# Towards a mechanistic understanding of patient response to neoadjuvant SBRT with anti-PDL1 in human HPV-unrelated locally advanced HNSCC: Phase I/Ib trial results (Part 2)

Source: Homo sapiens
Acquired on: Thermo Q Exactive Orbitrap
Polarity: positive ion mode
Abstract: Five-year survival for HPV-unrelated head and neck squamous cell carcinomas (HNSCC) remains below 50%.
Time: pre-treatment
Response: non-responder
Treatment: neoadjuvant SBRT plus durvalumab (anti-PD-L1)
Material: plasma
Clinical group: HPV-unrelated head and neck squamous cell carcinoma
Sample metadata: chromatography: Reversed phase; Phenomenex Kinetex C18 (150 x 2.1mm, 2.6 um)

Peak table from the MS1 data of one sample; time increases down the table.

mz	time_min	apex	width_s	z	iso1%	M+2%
78.999	0.99	3.5e4	45	-	-	-
144.138	1.00	9.2e4	22	-	-	-
100.014	1.00	7.7e4	50	-	-	-
109.515	1.00	7.7e4	39	-	-	-
305.018	1.00	3.2e4	32	-	-	-
252.943	1.00	2.4e4	5	-	-	-
358.020	1.00	2.5e4	2	-	-	-
162.149	1.01	8.2e4	21	-	-	-
291.951	1.01	2.4e4	4	-	-	-
133.975	1.01	9.2e4	46	-	-	-
237.954	1.01	7.7e4	28	-	-	-
241.154	1.01	4.9e4	12	-	-	-
142.086	1.01	3.6e4	53	-	-	-
325.220	1.01	3.5e4	19	-	-	-
102.535	1.01	3.2e4	3	-	-	-
230.158	1.01	3.2e4	7	-	-	-
173.128	1.01	2.8e4	2	-	-	-
81.053	1.02	1.8e5	24	-	-	-
336.018	1.02	6.2e4	40	-	-	-
92.071	1.02	5.5e4	24	-	-	-
262.038	1.02	4.6e4	2	-	-	-
161.128	1.02	3.2e4	7	-	-	-
130.123	1.02	3.2e4	16	-	-	-
387.989	1.02	2.9e4	1	-	-	-
125.060	1.02	2.9e4	2	-	-	-
94.065	1.02	2.8e4	3	-	-	-
129.055	1.02	2.8e4	10	-	-	-
155.070	1.02	2.7e4	30	-	-	-
326.937	1.02	2.2e4	2	-	-	-
344.013	1.03	2.7e5	31	-	-	-
146.081	1.03	7.8e4	11	-	-	-
162.058	1.03	4.1e4	10	-	-	-
128.071	1.03	4.0e4	27	-	-	-
488.960	1.03	3.4e4	14	-	-	-
157.097	1.03	3.3e4	14	-	-	-
276.144	1.03	3.0e4	2	-	-	-
391.986	1.03	2.9e4	4	-	-	-
101.011	1.03	2.2e4	4	-	-	-
138.480	1.03	3.8e4	8	-	-	-
176.128	1.03	3.6e4	19	-	-	-
127.087	1.03	3.1e4	42	-	-	-
716.022	1.03	3.1e4	8	-	-	-
139.112	1.03	3.0e4	11	-	-	-
143.107	1.03	2.9e4	5	-	-	-
196.045	1.04	3.1e4	3	-	-	-
252.174	1.04	2.8e4	5	-	-	-
125.964	1.05	4.3e4	49	-	-	-
489.958	1.05	3.9e4	21	-	-	-
372.022	1.05	2.0e5	37	-	-	-
369.024	1.05	1.7e5	35	-	-	-
370.023	1.05	1.5e5	37	-	-	-
393.001	1.05	1.3e5	20	-	-	-
388.046	1.05	9.3e4	23	-	-	-
355.042	1.05	5.5e4	27	-	-	-
142.123	1.05	5.3e4	22	-	-	-
134.106	1.05	3.2e4	8	-	-	-
118.977	1.05	2.5e4	6	-	-	-
149.940	1.05	2.5e4	3	-	-	-
194.117	1.06	9.9e4	6	-	-	-
154.069	1.06	8.4e4	9	-	-	-
226.083	1.06	5.3e4	7	-	-	-
127.075	1.06	4.1e4	6	-	-	-
174.012	1.06	3.7e4	12	-	-	-
155.993	1.06	3.0e4	10	-	-	-
123.080	1.06	2.3e4	3	-	-	-
348.013	1.07	7.9e4	24	-	-	-
237.945	1.07	2.4e4	2	-	-	-
154.050	1.07	2.7e5	6	-	-	-
198.052	1.07	2.9e4	4	-	-	-
358.021	1.07	2.1e4	3	-	-	-
143.959	1.08	1.3e5	54	-	-	-
145.134	1.08	1.0e5	22	-	-	-
141.102	1.08	6.0e4	20	-	-	-
83.085	1.08	3.1e4	28	-	-	-
101.011	1.08	2.3e4	4	-	-	-
174.112	1.08	2.2e4	4	-	-	-
127.075	1.08	4.1e4	9	-	-	-
379.043	1.08	2.9e4	24	-	-	-
196.045	1.08	2.7e4	6	-	-	-
152.036	1.08	2.7e4	6	-	-	-
220.050	1.08	2.4e4	4	-	-	-
83.037	1.08	2.4e4	3	-	-	-
154.936	1.08	2.3e4	3	-	-	-
157.994	1.09	3.8e4	10	-	-	-
110.009	1.09	2.3e4	14	-	-	-
181.026	1.10	9.1e4	8	-	-	-
83.068	1.10	8.6e4	22	-	-	-
86.084	1.10	2.5e4	2	-	-	-
339.011	1.10	4.4e4	37	-	-	-
184.060	1.10	4.0e4	8	-	-	-
493.995	1.10	3.2e4	4	-	-	-
674.076	1.10	3.0e4	3	-	-	-
241.216	1.10	2.7e4	4	-	-	-
318.059	1.10	2.6e4	2	-	-	-
187.984	1.10	2.5e4	5	-	-	-
250.147	1.10	2.2e4	2	-	-	-
137.964	1.10	2.1e4	11	-	-	-
69.070	1.11	2.9e4	11	-	-	-
133.101	1.11	2.2e4	2	-	-	-
96.515	1.12	2.8e4	6	-	-	-
94.546	1.12	2.3e4	4	-	-	-
143.118	1.13	9.1e4	22	-	-	-
101.096	1.13	3.0e4	24	-	-	-
116.053	1.13	2.8e4	7	-	-	-
116.082	1.13	2.5e4	2	-	-	-
232.980	1.14	2.1e4	4	-	-	-
201.976	1.14	2.2e4	7	-	-	-
134.928	1.15	5.1e4	46	-	-	-
91.027	1.15	2.4e4	6	-	-	-
159.084	1.15	2.1e4	6	-	-	-
135.117	1.15	2.1e4	5	-	-	-
211.131	1.15	2.1e4	5	-	-	-
135.970	1.16	4.0e4	48	-	-	-
397.071	1.17	8.1e4	20	-	-	-
166.004	1.17	2.3e4	14	-	-	-
349.007	1.17	1.1e5	55	-	-	-
103.095	1.17	9.2e4	24	-	-	-
115.954	1.17	3.5e4	40	-	-	-
359.007	1.17	3.2e4	21	-	-	-
161.128	1.17	2.7e4	9	-	-	-
176.055	1.17	2.7e4	4	-	-	-
151.075	1.17	2.5e4	9	-	-	-
112.076	1.17	2.5e4	4	-	-	-
75.063	1.17	2.3e4	5	-	-	-
120.102	1.18	5.4e4	26	-	-	-
109.022	1.18	4.6e4	12	-	-	-
153.033	1.18	3.5e4	34	-	-	-
326.937	1.18	2.4e4	13	-	-	-
181.122	1.18	2.3e4	6	-	-	-
174.112	1.18	2.2e4	4	-	-	-
389.972	1.18	2.0e4	3	-	-	-
125.107	1.18	1.7e5	22	-	-	-
87.092	1.19	2.1e5	46	-	-	-
378.040	1.19	1.6e5	25	-	-	-
201.008	1.19	1.2e5	18	-	-	-
138.055	1.19	1.2e5	8	-	-	-
154.967	1.19	1.1e5	52	-	-	-
112.520	1.19	9.1e4	42	-	-	-
160.076	1.19	8.2e4	5	-	-	-
127.123	1.19	5.6e4	21	-	-	-
87.044	1.19	5.4e4	30	-	-	-
352.046	1.19	4.5e4	36	-	-	-
153.078	1.19	4.4e4	8	-	-	-
493.995	1.19	3.3e4	13	-	-	-
139.087	1.19	3.3e4	24	-	-	-
145.980	1.19	2.6e4	10	-	-	-
164.067	1.19	2.4e4	15	-	-	-
220.051	1.19	2.4e4	3	-	-	-
171.138	1.19	2.2e4	21	-	-	-
376.045	1.19	2.1e4	5	-	-	-
195.138	1.19	2.1e4	5	-	-	-
338.015	1.20	7.2e4	28	-	-	-
118.978	1.20	2.7e4	6	-	-	-
115.039	1.20	2.6e4	8	-	-	-
97.040	1.20	2.4e4	10	-	-	-
157.122	1.20	2.3e4	5	-	-	-
235.169	1.20	2.1e4	2	-	-	-
130.123	1.20	2.2e4	3	-	-	-
216.069	1.21	2.5e5	7	-	-	-
176.013	1.21	1.0e5	42	-	-	-
335.018	1.21	6.1e4	42	-	-	-
95.044	1.21	4.6e4	8	-	-	-
155.992	1.21	3.9e4	5	-	-	-
133.097	1.21	3.4e4	34	-	-	-
102.535	1.21	3.3e4	26	-	-	-
116.524	1.21	3.2e4	6	-	-	-
86.084	1.21	2.8e4	21	-	-	-
250.147	1.21	2.6e4	11	-	-	-
183.113	1.21	2.4e4	2	-	-	-
509.990	1.21	2.3e4	6	-	-	-
102.013	1.21	9.1e4	45	-	-	-
155.974	1.21	3.5e4	50	-	-	-
133.101	1.21	2.6e4	4	-	-	-
234.170	1.21	1.8e4	4	-	-	-
224.076	1.22	9.5e4	9	-	-	-
252.071	1.22	7.6e4	9	-	-	-
242.034	1.22	4.6e4	22	-	-	-
353.045	1.22	3.8e4	38	-	-	-
160.097	1.22	3.6e4	22	-	-	-
143.107	1.22	2.7e4	6	-	-	-
97.065	1.22	2.3e4	3	-	-	-
99.014	1.24	4.0e4	10	-	-	-
144.043	1.24	3.3e4	35	-	-	-
252.174	1.25	1.9e4	3	-	-	-
111.080	1.25	1.8e4	3	-	-	-
88.023	1.26	3.4e4	19	-	-	-
157.122	1.26	1.9e4	2	-	-	-
117.066	1.26	4.5e4	46	-	-	-
271.226	1.26	1.7e4	3	-	-	-
70.029	1.27	5.4e4	13	-	-	-
109.022	1.27	5.0e4	9	-	-	-
145.097	1.27	2.3e4	3	-	-	-
203.994	1.27	1.9e4	2	-	-	-
136.022	1.27	1.6e4	3	-	-	-
196.045	1.28	2.6e4	8	-	-	-
139.963	1.28	2.1e4	3	-	-	-
153.936	1.28	1.8e4	4	-	-	-
99.014	1.29	3.4e4	3	-	-	-
139.039	1.29	1.7e4	3	-	-	-
101.011	1.29	2.9e4	10	-	-	-
